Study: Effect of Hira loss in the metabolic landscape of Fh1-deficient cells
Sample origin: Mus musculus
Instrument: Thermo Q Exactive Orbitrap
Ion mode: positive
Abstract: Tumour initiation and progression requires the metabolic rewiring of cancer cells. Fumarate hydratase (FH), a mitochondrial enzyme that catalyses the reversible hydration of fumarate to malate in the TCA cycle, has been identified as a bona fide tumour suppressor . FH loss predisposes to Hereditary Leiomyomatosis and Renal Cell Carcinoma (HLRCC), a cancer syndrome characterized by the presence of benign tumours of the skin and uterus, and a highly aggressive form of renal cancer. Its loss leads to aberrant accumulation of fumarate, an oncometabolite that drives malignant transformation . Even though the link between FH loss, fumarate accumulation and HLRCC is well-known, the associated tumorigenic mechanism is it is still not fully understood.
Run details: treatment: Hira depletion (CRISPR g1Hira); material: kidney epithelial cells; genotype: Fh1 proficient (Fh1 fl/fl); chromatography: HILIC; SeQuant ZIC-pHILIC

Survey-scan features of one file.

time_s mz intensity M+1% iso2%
211 339.620 6.7e5 23 -
211 188.958 5.3e5 - -
211 210.050 4.6e5 - -
211 478.254 4.3e5 - -
212 193.095 6.4e5 - -
212 760.583 6.3e5 - -
212 226.082 5.8e5 - -
212 166.142 5.2e5 - -
212 275.103 4.2e5 - -
212 196.080 4.0e5 - -
212 425.178 4.0e5 - -
213 250.051 1.5e6 - -
213 120.086 1.3e6 - -
213 446.218 1.1e6 - -
213 298.167 9.8e5 - -
213 656.251 6.3e5 - -
213 186.076 6.0e5 - -
213 461.138 4.5e5 - -
213 421.199 4.1e5 - -
213 384.176 2.3e5 - -
214 281.140 2.0e6 - -
214 424.185 6.9e5 - -
214 394.189 5.4e5 - -
214 280.144 4.8e5 - -
214 227.139 4.1e5 - -
214 402.140 3.1e5 - -
214 120.086 2.4e5 - -
215 194.117 1.2e6 - -
215 356.154 1.0e6 - -
215 445.222 4.2e5 - -
215 254.140 3.4e5 - -
215 326.198 3.1e5 - -
215 201.087 3.1e5 - -
215 612.181 3.0e5 - -
215 611.184 3.0e5 - -
215 355.157 2.7e5 - -
215 436.198 2.6e5 - -
215 304.299 2.5e5 - -
215 140.071 2.3e5 - -
215 174.992 2.2e5 - -
216 382.200 1.1e6 - -
216 195.088 5.7e5 - -
216 412.234 2.8e5 - -
217 139.098 2.9e5 - -
219 428.275 8.6e5 - -
219 185.092 3.3e5 - -
219 180.102 2.4e5 - -
220 315.158 9.9e5 14 -
220 195.123 3.8e5 - -
220 178.107 3.8e5 - -
220 98.984 3.8e5 - -
220 414.259 3.7e5 - -
220 285.180 3.4e5 - -
220 126.074 2.8e5 - -
220 302.124 2.7e5 - -
220 685.202 2.6e5 - -
220 128.082 2.5e5 - -
220 289.139 2.4e5 - -
220 385.196 2.3e5 - -
221 158.081 7.2e5 - -
221 262.165 7.2e5 - -
221 142.086 5.7e5 - -
221 374.062 3.9e5 - -
221 202.217 3.9e5 - -
221 150.058 3.8e5 - -
221 98.983 3.7e5 - -
221 372.065 3.3e5 - -
221 407.205 2.8e5 - -
221 127.086 2.6e5 - -
221 185.128 2.4e5 - -
221 235.154 2.4e5 - -
221 284.196 2.4e5 - -
221 188.092 2.3e5 - -
221 126.103 2.3e5 - -
222 231.124 5.6e5 - -
222 212.112 3.6e5 - -
222 758.220 2.5e5 60 -
222 486.280 2.4e5 - -
222 271.165 2.3e5 - -
223 159.028 4.1e5 - -
223 242.158 2.8e5 - -
223 240.109 2.5e5 - -
224 323.174 3.3e5 - -
224 258.153 2.5e5 - -
224 177.054 2.5e5 - -
226 144.102 9.4e5 - -
226 212.081 6.2e5 - -
226 172.097 3.0e5 - -
226 246.133 2.8e5 - -
226 140.011 2.7e5 - -
226 212.117 2.4e5 - -
226 429.278 2.4e5 - -
227 88.076 1.5e6 - -
227 268.140 1.2e6 - -
227 155.081 2.3e5 - -
227 144.065 2.3e5 - -
228 201.123 3.2e5 - -
228 136.062 3.0e5 - -
228 224.185 2.5e5 - -
228 146.081 2.3e5 - -
229 228.098 1.6e6 12 -
229 128.071 3.4e5 - -
229 118.083 2.9e5 - -
229 109.076 2.4e5 - -
230 76.076 9.6e5 - -
230 439.185 7.5e5 27 -
230 332.005 3.6e5 - -
230 455.188 2.8e5 - -
230 183.078 2.5e5 - -
231 132.096 2.4e6 - -
231 161.092 7.0e5 - -
231 318.300 6.0e5 19 -
231 86.093 3.6e5 - -
231 421.200 3.4e5 - -
231 245.149 2.9e5 - -
231 551.296 2.8e5 - -
231 459.106 2.8e5 - -
231 522.378 2.8e5 - -
231 388.196 2.8e5 - -
231 761.586 2.4e5 - -
233 370.233 1.6e6 - -
233 129.102 1.3e6 - -
233 444.270 5.1e5 - -
233 132.114 4.0e5 - -
233 193.154 4.0e5 - -
234 179.048 4.8e5 - -
234 132.090 4.4e5 - -
235 261.144 4.3e5 - -
235 344.034 4.0e5 - -
237 221.138 2.3e5 - -
238 241.079 1.0e6 - -
238 88.076 8.8e5 - -
238 193.095 5.8e5 - -
238 87.093 3.6e5 - -
238 462.096 3.1e5 - -
240 132.110 8.9e5 - -
241 86.099 4.0e5 - -
241 359.217 2.7e5 - -
242 350.192 3.5e5 - -
242 211.069 3.1e5 - -
243 88.076 1.0e6 - -
243 132.085 3.3e5 - -
243 192.065 2.8e5 - -
244 135.101 2.5e5 - -
245 507.208 2.3e5 - -
246 209.092 1.4e6 - -
246 144.065 2.3e5 - -
248 79.021 2.3e6 - -
248 116.071 1.3e6 - -
248 145.049 7.8e5 - -
248 84.044 6.8e5 - -
248 461.264 2.5e5 - -
248 258.152 2.3e5 - -
249 171.076 1.5e6 - -
249 100.112 3.4e5 - -
249 316.284 2.3e5 - -
250 217.118 1.0e6 - -
250 610.183 6.6e5 - -
250 373.163 5.2e5 - -
250 276.196 5.1e5 - -
250 113.071 4.6e5 - -
250 195.122 4.4e5 - -
250 331.201 3.6e5 - -
250 216.097 3.6e5 - -
250 98.983 3.4e5 - -
250 388.196 3.2e5 - -
250 102.091 3.0e5 - -
250 244.133 3.0e5 - -
250 202.119 2.7e5 - -
250 405.199 2.6e5 - -
250 172.110 2.4e5 - -
250 196.097 2.3e5 - -
251 118.081 2.0e6 - -
251 428.275 5.6e5 - -
251 193.133 4.3e5 - -
251 509.185 2.6e5 - -
251 136.062 2.4e5 - -
252 118.082 2.6e6 - -
252 118.079 5.9e5 - -
252 191.102 5.0e5 - -
252 447.160 2.3e5 - -
253 118.092 1.1e6 - -
253 315.158 5.8e5 - -
253 105.074 3.3e5 - -
253 338.160 2.9e5 - -
253 360.201 2.6e5 - -
254 127.073 2.5e6 - -
254 119.083 1.4e6 - -
254 458.102 9.0e5 - -
254 195.088 6.1e5 - -
254 371.236 3.7e5 - -
254 519.291 3.3e5 - -
254 154.086 2.6e5 - -
256 115.075 4.5e5 - -
256 212.112 4.2e5 - -
256 758.567 4.1e5 - -
256 96.064 3.3e5 - -
256 392.287 3.2e5 - -
256 758.220 3.2e5 - -
256 372.248 3.2e5 - -
257 460.099 9.9e5 - -
257 262.143 4.7e5 - -
257 188.958 3.7e5 - -
257 402.212 3.0e5 - -
258 235.165 1.9e6 17 -
258 320.181 9.1e5 - -
258 193.095 5.4e5 - -
258 112.051 3.4e5 - -
258 246.133 3.1e5 - -
258 136.087 2.6e5 - -
259 132.110 8.0e5 - -
259 132.085 5.8e5 - -
259 80.049 5.7e5 - -
259 132.118 4.9e5 - -
259 118.072 4.1e5 - -
259 535.301 3.2e5 - -
260 118.083 2.3e6 - -
260 211.069 1.1e6 - -
260 134.108 9.0e5 - -
260 176.139 8.2e5 - -
260 288.191 5.6e5 - -
260 87.093 3.7e5 - -
261 272.125 1.3e6 - -
261 172.060 8.3e5 - -
261 371.217 7.4e5 - -
261 141.066 6.7e5 - -
261 462.096 3.7e5 - -
264 444.270 5.1e5 - -
264 82.065 3.2e5 - -
264 147.076 2.6e5 - -
264 516.317 2.5e5 - -
264 156.077 2.5e5 - -
265 166.107 5.0e5 - -
265 269.088 4.3e5 - -
265 612.182 2.6e5 - -
266 171.076 5.0e5 - -
266 212.117 2.6e5 - -
266 127.123 2.4e5 - -
266 352.142 2.4e5 - -
267 190.090 4.8e5 - -
268 88.076 1.5e6 - -
268 137.046 6.6e5 - -
268 248.149 5.7e5 - -
268 148.060 5.5e5 - -
268 185.092 3.5e5 - -
268 280.139 3.1e5 - -
268 196.097 2.4e5 - -
268 214.126 2.3e5 - -
270 338.137 4.3e5 - -
270 133.026 4.2e5 - -
270 98.983 4.2e5 - -
271 297.159 5.6e5 - -
271 164.092 4.9e5 - -
271 212.077 4.1e5 - -
271 150.070 3.9e5 - -
271 507.208 2.7e5 - -
272 438.178 7.3e5 - -
272 196.080 3.3e5 - -
272 194.048 3.0e5 - -
272 506.223 2.9e5 - -
272 419.184 2.3e5 - -
273 280.121 5.9e5 - -
274 462.226 3.5e5 - -
274 150.074 3.4e5 - -
274 447.160 3.2e5 - -
274 74.023 2.8e5 - -
274 461.138 2.5e5 - -
275 102.055 2.6e6 4 -
275 215.094 1.0e6 - -
275 380.173 9.2e5 16 -
275 478.055 7.2e5 - -
275 336.147 6.2e5 - -
275 388.189 5.4e5 30 -
275 105.037 4.3e5 - -
275 389.173 4.2e5 - -
275 227.064 3.1e5 - -
275 537.248 2.8e5 - -
276 532.268 2.4e6 40 -
276 191.085 1.4e6 - -
276 476.058 6.5e5 - -
276 270.148 6.4e5 - -
276 420.168 3.8e5 - -
276 212.117 3.2e5 - -
276 240.170 2.5e5 - -
278 87.026 8.9e5 - -
278 134.031 7.2e5 - -
278 246.108 6.0e5 - -
278 480.053 4.2e5 - -
278 195.122 3.9e5 - -
278 410.183 3.9e5 - -
278 74.024 3.0e5 - -
278 115.021 2.9e5 - -
278 85.028 2.7e5 - -
278 210.112 2.5e5 - -
279 339.620 5.1e5 - -
279 150.108 2.6e5 - -
279 328.201 2.5e5 - -
280 213.123 1.6e6 - -
280 151.055 1.4e6 - -
280 212.109 8.6e5 - -
280 166.053 6.2e5 - -
280 205.082 5.8e5 - -
280 168.069 4.5e5 - -
280 421.199 4.3e5 - -
280 212.078 3.9e5 - -
280 148.043 3.7e5 - -
280 213.112 2.9e5 - -
280 153.066 2.6e5 - -
280 253.179 2.5e5 - -
281 212.084 1.9e6 - -
281 265.165 2.5e5 - -
282 213.094 1.4e6 - -
282 227.114 2.3e5 - -
283 212.103 1.5e6 - -
283 226.107 4.0e5 - -
283 198.124 3.6e5 - -
285 212.106 1.9e6 - -
285 212.112 5.2e5 - -
285 129.066 5.1e5 - -
285 165.102 2.7e5 - -
286 214.099 2.1e6 - -
286 90.091 1.8e6 7 -
286 88.076 1.7e6 5 -
286 119.016 8.4e5 - -
286 138.055 5.1e5 - -
286 99.055 2.7e5 - -
286 308.196 2.4e5 - -
287 177.069 3.4e5 - -
287 112.076 3.0e5 - -
288 186.222 6.1e5 12 -
289 207.104 3.9e5 - -
289 136.043 2.4e5 - -
290 74.097 1.5e6 - -
290 98.983 4.0e5 - -
290 169.097 2.9e5 - -
290 246.133 2.8e5 - -
292 118.065 7.2e5 - -
292 425.177 4.2e5 - -
292 353.206 4.1e5 - -
292 374.062 4.1e5 - -
292 188.092 2.4e5 - -
292 224.185 2.4e5 - -
292 388.253 2.4e5 - -
293 132.081 7.2e5 - -
293 206.095 5.5e5 - -
293 130.065 3.4e5 - -
293 170.060 3.4e5 - -
294 159.092 1.4e6 - -
294 146.060 1.3e6 - -
294 409.186 1.1e6 32 -
294 144.081 7.4e5 - -
294 587.307 6.3e5 41 -
294 246.123 4.9e5 - -
294 684.201 4.3e5 - -
294 156.138 3.6e5 - -
294 146.027 3.3e5 - -
295 79.021 2.0e6 - -
295 90.091 1.9e6 - -
295 170.117 5.5e5 - -
295 232.117 3.9e5 - -
295 190.117 3.4e5 - -
295 96.064 2.7e5 - -
295 398.174 2.6e5 - -
295 578.273 2.4e5 - -
296 205.087 6.8e5 - -
296 288.144 4.1e5 - -
297 424.186 7.8e5 - -
297 372.065 3.9e5 - -
297 136.087 3.4e5 - -
297 198.113 3.3e5 - -
297 258.153 3.0e5 - -
297 126.074 2.6e5 - -
299 88.076 1.8e6 - -
299 199.105 7.8e5 - -
299 207.104 3.0e5 - -
300 114.066 4.6e5 - -
300 74.060 4.5e5 - -
300 258.108 4.1e5 - -
300 146.081 2.9e5 - -
300 223.107 2.7e5 - -
300 139.073 2.6e5 - -
300 200.173 2.2e5 - -
301 428.275 6.3e5 - -
301 98.984 4.0e5 - -
301 109.076 2.8e5 - -
301 271.165 2.7e5 - -
301 250.988 2.3e5 - -
302 157.061 7.2e5 - -
302 188.958 5.6e5 - -
302 332.185 4.4e5 - -
302 656.251 4.0e5 - -
302 180.102 3.3e5 - -
303 207.124 1.2e6 - -
303 139.050 8.1e5 - -
303 279.159 5.6e5 - -
303 332.999 3.9e5 - -
303 332.005 3.8e5 - -
303 223.096 2.2e5 - -
304 141.113 5.0e5 - -
304 134.081 2.9e5 - -
